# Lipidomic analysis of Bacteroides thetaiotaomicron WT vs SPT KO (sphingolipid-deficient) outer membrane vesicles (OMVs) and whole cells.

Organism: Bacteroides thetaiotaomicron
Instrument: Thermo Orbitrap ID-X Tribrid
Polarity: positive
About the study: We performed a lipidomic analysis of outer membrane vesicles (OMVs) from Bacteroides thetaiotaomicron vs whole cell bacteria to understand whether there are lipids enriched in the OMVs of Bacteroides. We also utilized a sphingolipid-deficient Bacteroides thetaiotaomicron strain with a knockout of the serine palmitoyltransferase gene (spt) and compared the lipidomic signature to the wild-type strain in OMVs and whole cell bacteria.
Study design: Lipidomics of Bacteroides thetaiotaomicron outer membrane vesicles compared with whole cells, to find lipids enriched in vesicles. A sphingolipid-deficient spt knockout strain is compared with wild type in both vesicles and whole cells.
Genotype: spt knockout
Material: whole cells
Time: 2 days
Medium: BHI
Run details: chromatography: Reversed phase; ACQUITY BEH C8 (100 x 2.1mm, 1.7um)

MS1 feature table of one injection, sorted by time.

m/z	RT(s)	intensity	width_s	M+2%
350.987	220	1.6e5	2	-
353.230	220	1.5e5	3	-
312.113	220	6.8e4	2	-
352.984	220	5.7e4	3	-
325.212	220	1.0e5	2	-
263.081	220	8.2e4	2	-
240.196	220	7.5e4	2	-
415.269	220	6.6e4	7	-
263.056	221	2.3e5	2	-
223.064	221	2.1e5	2	-
332.183	221	8.7e4	3	-
436.363	221	6.8e4	2	-
257.033	221	6.7e4	2	-
418.353	221	5.9e4	4	-
483.353	221	4.8e4	3	-
311.185	221	3.5e5	2	-
333.167	221	2.6e5	2	-
279.217	221	2.0e5	2	-
358.332	221	1.0e5	2	-
620.291	221	8.3e4	2	-
295.274	221	7.5e4	2	-
326.305	221	6.9e4	2	-
344.316	221	2.8e5	3	-
296.220	221	2.1e5	2	-
242.211	221	1.0e5	2	-
264.194	221	6.1e4	4	-
557.257	222	1.9e5	4	-
309.204	222	1.8e5	2	-
337.105	222	1.6e5	2	-
901.368	222	1.2e5	2	-
346.332	222	9.4e4	3	-
552.302	222	7.7e4	3	-
824.392	222	2.3e5	2	-
269.172	223	1.3e5	2	-
467.204	223	1.1e5	2	-
225.091	223	8.1e4	2	-
377.173	223	7.7e4	2	-
337.180	223	1.1e5	2	-
752.371	223	1.0e5	2	-
371.241	223	1.0e5	2	-
236.201	223	9.5e4	2	-
262.123	223	9.2e4	2	-
502.193	223	7.4e4	4	-
594.312	223	6.0e4	2	-
668.422	223	4.8e4	3	-
484.348	223	1.6e5	3	-
450.270	223	1.3e5	3	-
455.225	223	9.7e4	3	-
393.159	223	5.4e4	2	-
299.162	224	2.3e5	2	-
339.155	224	1.5e5	2	-
242.284	224	1.1e5	2	-
365.164	224	1.1e5	2	-
415.141	224	1.0e5	2	-
680.349	224	9.2e4	2	-
469.112	224	8.3e4	2	-
477.111	224	7.8e4	2	-
237.185	224	7.6e4	3	-
280.188	224	7.5e4	2	-
483.128	224	7.3e4	2	-
545.099	224	7.2e4	2	-
238.144	224	6.9e4	2	-
258.206	224	6.5e4	2	-
235.169	224	6.2e4	3	-
392.175	224	5.1e4	2	-
463.095	224	4.8e4	2	-
572.401	224	1.3e5	3	-
429.281	224	6.0e4	3	-
305.121	224	5.9e4	4	-
370.332	225	1.6e5	3	-
286.274	225	1.2e5	3	-
987.405	225	1.0e5	2	-
706.329	225	7.7e4	2	-
415.212	225	5.9e4	2	-
263.201	225	5.9e4	3	-
449.149	225	2.8e5	2	-
273.206	225	1.4e5	2	-
466.176	225	1.1e5	2	-
415.246	225	9.1e4	2	-
259.190	225	8.9e4	2	-
228.269	225	8.3e4	2	-
443.264	225	8.2e4	5	-
267.157	225	7.1e4	2	-
227.162	225	6.7e4	3	-
459.239	225	6.7e4	2	-
608.328	225	6.5e4	2	-
241.107	225	6.5e4	2	-
256.264	225	6.3e4	3	-
257.099	225	5.2e4	4	-
251.248	225	5.0e4	2	-
318.300	225	2.9e5	2	-
910.428	225	1.8e5	2	14
362.327	225	1.0e5	2	-
412.327	225	6.5e4	5	-
319.079	225	5.7e4	2	-
265.180	225	5.5e4	3	-
406.353	226	1.7e5	2	-
585.252	226	1.6e5	2	-
580.297	226	1.2e5	2	-
478.301	226	1.0e5	3	-
256.300	226	8.3e4	2	-
371.076	226	7.7e4	4	-
357.204	226	5.9e4	3	-
450.379	226	3.3e5	2	-
225.149	226	2.4e5	3	-
243.159	226	1.9e5	3	-
384.215	226	1.5e5	2	-
362.233	226	1.5e5	2	-
265.141	226	1.3e5	4	-
349.094	226	1.3e5	4	-
253.180	226	1.1e5	4	-
309.170	226	9.3e4	2	-
838.407	226	8.2e4	2	-
243.195	226	8.1e4	4	-
396.296	226	7.2e4	4	-
335.221	226	6.4e4	2	-
475.034	226	6.3e4	4	-
363.109	226	6.3e4	5	-
435.214	226	6.1e4	2	-
313.132	226	6.1e4	4	-
520.348	226	4.9e4	2	-
538.431	227	3.4e5	2	-
295.227	227	3.0e5	3	-
381.225	227	2.9e5	4	-
582.458	227	2.5e5	2	-
332.280	227	2.2e5	2	-
313.237	227	1.2e5	3	-
287.123	227	8.0e4	4	-
368.301	227	7.9e4	3	-
766.386	227	7.7e4	5	-
433.046	227	5.7e4	6	-
341.127	227	5.5e4	3	-
564.374	227	5.5e4	2	-
403.390	227	5.4e4	2	-
351.274	227	5.0e4	3	-
432.368	227	3.2e5	3	-
543.260	227	2.4e5	2	-
1068.486	227	2.2e5	2	-
626.484	227	1.6e5	2	-
534.747	227	1.0e5	2	-
447.062	227	5.4e4	5	-
421.202	227	5.3e4	2	-
254.211	227	2.5e5	2	-
296.220	227	1.6e5	2	-
483.220	227	1.3e5	2	-
670.510	227	8.9e4	2	-
294.204	227	8.8e4	2	-
272.222	227	5.9e4	2	-
714.536	227	5.8e4	2	-
377.172	227	5.5e4	2	-
276.196	228	2.1e5	4	-
996.465	228	1.1e5	2	-
521.164	228	8.0e4	3	-
285.290	228	6.8e4	2	-
792.365	228	6.5e4	3	-
324.274	228	5.5e4	2	-
271.274	228	5.0e4	2	-
316.285	228	3.0e5	2	-
422.348	228	2.0e5	2	-
362.326	228	1.9e5	2	-
518.332	228	1.3e5	2	-
357.225	228	1.1e5	2	-
385.050	228	9.7e4	4	-
694.364	228	8.0e4	2	-
435.235	228	7.4e4	4	-
378.321	228	5.9e4	2	-
392.940	228	5.6e4	3	-
336.251	228	5.5e4	4	-
497.272	228	5.4e4	3	-
466.374	229	3.5e5	2	-
596.437	229	3.3e5	2	-
256.227	229	2.7e5	2	-
388.342	229	1.9e5	2	-
606.385	229	1.8e5	2	-
640.463	229	1.5e5	2	-
562.358	229	1.4e5	2	-
278.209	229	1.4e5	2	-
290.268	229	1.0e5	2	-
387.047	229	1.0e5	4	-
924.443	229	8.2e4	2	-
270.279	229	6.7e4	2	-
610.416	229	6.7e4	2	-
316.953	229	6.5e4	81	-
684.489	229	6.3e4	2	-
428.911	229	6.1e4	72	-
359.243	229	6.1e4	4	-
446.911	229	5.9e4	4	-
265.178	229	5.7e4	4	-
454.851	229	5.7e4	10	-
392.881	229	5.5e4	12	-
544.853	229	5.5e4	5	-
289.819	229	5.3e4	2	-
554.426	229	3.1e5	2	-
650.411	229	1.1e5	3	-
694.437	229	1.0e5	2	-
237.185	229	1.0e5	3	-
700.427	229	1.0e5	2	-
418.909	229	8.7e4	1	-
257.211	229	8.6e4	2	-
415.246	229	6.4e4	1	-
598.452	229	2.1e5	2	-
642.479	229	1.3e5	2	-
506.296	229	1.3e5	4	-
542.390	229	1.1e5	3	-
686.505	229	9.0e4	2	-
306.204	229	6.6e4	5	-
319.079	229	5.8e4	2	-
738.463	229	5.6e4	3	-
588.756	229	5.1e4	2	-
367.246	230	1.4e5	3	-
630.442	230	1.2e5	4	-
577.765	230	1.0e5	2	-
613.247	230	8.4e4	2	-
482.332	230	5.1e4	4	-
852.422	230	4.8e4	2	-
322.235	230	1.6e5	3	-
415.139	230	1.1e5	2	-
608.291	230	1.1e5	3	-
240.232	230	9.9e4	2	-
344.316	230	7.4e4	6	-
268.227	230	6.4e4	4	-
235.096	230	5.3e4	2	-
301.285	231	1.9e5	2	-
270.316	231	1.2e5	2	-
387.108	231	7.8e4	3	-
401.123	231	6.4e4	2	-
343.209	231	1.4e5	2	-
780.401	231	5.2e4	2	-
349.060	231	2.8e5	2	-
568.348	231	2.0e5	2	-
524.322	231	1.3e5	2	-
338.267	231	1.3e5	2	-
480.296	231	8.3e4	2	-
310.272	231	7.6e4	2	-
568.406	231	7.3e4	3	-
524.379	231	7.3e4	2	-
319.137	231	6.7e4	3	-
357.239	231	6.5e4	2	-
550.870	231	5.1e4	9	-
700.427	232	3.5e5	2	-
612.374	232	3.4e5	2	-
744.453	232	3.3e5	2	-
295.227	232	3.0e5	2	-
409.220	232	3.0e5	2	-
404.264	232	2.3e5	2	-
325.212	232	1.9e5	2	-
341.232	232	1.9e5	2	-
270.279	232	1.8e5	2	-
277.216	232	1.5e5	2	-
920.558	232	1.5e5	2	-
302.938	232	1.2e5	76	-
229.180	232	1.0e5	2	-
420.912	232	8.7e4	7	-
474.884	232	8.4e4	13	-
631.775	232	6.2e4	2	-
425.270	232	6.2e4	2	-
248.966	232	5.7e4	15	-
620.783	232	5.5e4	2	-
480.353	232	5.4e4	3	-
289.126	232	5.3e4	3	-
788.479	232	2.7e5	2	-
832.505	232	2.5e5	2	-
350.305	232	2.2e5	3	-
876.532	232	1.6e5	2	-
469.296	232	1.6e5	2	-
513.322	232	1.5e5	2	-
491.309	232	1.4e5	3	-
332.280	232	1.3e5	2	-
535.335	232	1.2e5	2	-
447.283	232	1.0e5	2	-
579.362	232	9.8e4	2	-
552.411	232	7.4e4	2	-
380.301	232	6.4e4	2	-
964.584	232	6.1e4	3	-
708.381	232	5.1e4	2	-
284.937	232	5.0e4	9	-
601.375	232	5.0e4	2	-
310.201	232	5.0e4	2	-
593.286	233	1.6e5	2	-
557.349	233	1.2e5	2	-
258.279	233	8.8e4	2	-
415.188	233	8.4e4	2	-
469.241	233	6.0e4	4	-
508.385	233	2.0e5	2	-
438.877	233	1.7e5	2	-
890.740	233	1.3e5	2	-
270.206	233	1.1e5	4	-
272.258	233	1.1e5	2	-
460.859	233	1.0e5	2	-
451.909	233	9.6e4	2	-
361.154	233	9.5e4	2	-
660.490	233	6.8e4	4	-
534.364	233	5.6e4	2	-
514.841	233	5.2e4	2	-
454.887	233	4.9e4	4	-
447.915	233	3.1e5	2	-
449.912	233	2.9e5	2	-
468.844	233	2.3e5	2	-
470.841	233	1.9e5	2	-
878.757	233	1.6e5	2	-
445.918	233	1.5e5	2	-
324.913	233	1.2e5	2	-
342.300	233	1.1e5	3	-
466.847	233	9.4e4	4	-
208.953	233	7.8e4	2	-
472.839	233	7.6e4	2	-
395.363	233	7.4e4	2	-
578.390	233	7.1e4	2	-
528.856	233	5.8e4	3	-
526.359	233	5.6e4	3	-
866.439	233	5.4e4	2	-
245.267	234	3.1e5	2	-
374.363	234	1.1e5	2	-
241.216	234	7.9e4	3	-
454.852	234	7.4e4	7	-
674.793	234	5.0e4	2	-
398.230	234	1.9e5	3	-
534.291	234	1.3e5	2	-
239.164	234	6.7e4	4	-
234.162	234	6.5e4	2	-
365.290	235	3.1e5	3	-
539.246	235	1.6e5	2	-
257.175	235	1.5e5	4	-
338.267	235	1.1e5	2	-
257.211	235	8.1e4	4	-
688.484	235	7.8e4	4	-
437.374	235	5.8e4	2	-
300.326	235	5.5e4	2	-
303.195	235	4.9e4	2	-
378.322	235	2.6e5	2	-
268.263	235	2.5e5	2	-
636.305	235	1.3e5	2	-
313.321	235	1.1e5	2	-
285.206	235	5.5e4	4	-
238.217	235	5.0e4	2	-
296.222	235	1.6e5	2	-
456.236	235	8.3e4	2	-
600.432	235	8.3e4	3	-
279.157	235	7.6e4	4	-
732.511	235	7.2e4	3	-
287.201	235	6.0e4	2	-
324.251	236	5.7e4	2	-
443.183	236	9.6e4	2	-
265.216	236	6.5e4	2	-
465.165	236	5.7e4	2	-
496.348	236	4.9e4	2	-
336.251	237	8.9e4	2	-
289.177	237	8.9e4	2	-
227.248	237	7.9e4	2	-
308.220	237	5.2e4	2	-
291.195	237	2.3e5	2	-
271.227	237	1.0e5	4	-
423.258	237	9.1e4	2	-
497.236	237	7.1e4	3	-
594.161	237	7.0e4	2	-
415.188	237	5.3e4	2	-
679.323	237	1.2e5	2	-
492.280	237	1.2e5	4	-
305.220	237	1.0e5	4	-
395.241	237	9.0e4	5	-
251.248	237	5.9e4	2	-
369.261	237	5.6e4	2	-
367.246	238	1.3e5	3	-
341.094	238	9.1e4	2	-
297.204	238	7.8e4	2	-
256.300	239	3.5e5	2	-
413.288	239	3.0e5	2	-
314.305	239	2.5e5	5	-
259.165	239	1.6e5	2	-
293.209	239	1.4e5	4	-
406.896	239	1.1e5	16	-
378.924	239	1.1e5	2	-
643.312	239	8.9e4	2	-
386.864	239	8.3e4	13	-
326.305	239	7.8e4	4	-
335.125	239	7.1e4	2	-
227.201	239	6.9e4	2	-
432.895	239	6.9e4	4	-
324.952	239	6.8e4	12	-
496.898	239	6.7e4	13	-
760.505	239	6.5e4	2	-
716.479	239	6.5e4	2	-
279.232	239	5.6e4	2	-
269.211	239	5.5e4	3	-
436.851	239	5.3e4	4	-
434.297	239	5.2e4	2	-
536.854	239	5.1e4	13	-
338.909	239	1.9e5	20	-
214.918	239	1.3e5	6	-
284.295	239	1.2e5	2	-
255.054	239	1.1e5	2	-
343.173	239	1.1e5	10	-
376.306	239	1.0e5	4	-
324.287	239	8.4e4	2	-
234.950	239	7.8e4	61	-
390.157	239	6.8e4	5	-
476.307	239	6.3e4	3	-
488.899	239	6.3e4	42	-
253.214	239	6.0e4	3	-
419.316	239	5.9e4	34	-
